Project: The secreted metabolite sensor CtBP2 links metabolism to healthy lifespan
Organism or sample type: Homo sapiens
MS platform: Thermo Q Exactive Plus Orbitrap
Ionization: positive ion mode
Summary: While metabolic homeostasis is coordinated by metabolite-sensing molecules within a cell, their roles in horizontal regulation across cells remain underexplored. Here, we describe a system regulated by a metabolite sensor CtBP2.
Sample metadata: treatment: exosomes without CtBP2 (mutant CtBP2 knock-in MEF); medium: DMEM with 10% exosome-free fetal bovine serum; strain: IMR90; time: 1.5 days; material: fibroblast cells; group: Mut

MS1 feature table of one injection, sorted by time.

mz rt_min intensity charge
132.958 9.65 3.4e4 -
216.170 9.65 2.3e4 -
307.660 9.65 2.2e4 -
289.070 9.65 1.6e4 -
484.098 9.65 1.3e4 -
309.078 9.66 8.5e4 2
84.044 9.66 7.3e4 -
334.042 9.66 3.3e4 -
76.769 9.66 3.2e4 -
177.031 9.66 2.9e4 -
84.042 9.66 2.8e4 -
130.049 9.66 2.6e4 -
306.504 9.66 1.5e4 -
640.118 9.66 1.2e4 -
150.969 9.67 1.4e5 -
307.145 9.67 9.6e4 2
307.023 9.67 7.3e4 2
134.045 9.67 4.5e4 -
310.106 9.67 4.0e4 -
767.200 9.67 4.0e4 -
68.127 9.67 1.8e4 -
178.963 9.67 1.6e4 -
318.073 9.67 1.5e4 -
264.137 9.67 1.5e4 -
307.603 9.67 1.2e4 -
246.144 9.68 4.5e4 -
263.106 9.68 3.6e4 -
294.111 9.68 3.4e4 -
319.062 9.68 2.6e4 -
163.976 9.68 1.5e4 -
274.103 9.68 1.4e4 -
734.191 9.68 1.4e4 -
299.069 9.68 1.3e4 -
96.936 9.68 1.2e4 -
280.132 9.68 1.2e4 -
74.060 9.69 2.4e4 -
84.043 9.69 1.6e4 -
233.131 9.69 1.3e4 -
119.019 9.69 1.3e4 -
465.182 9.69 1.2e4 -
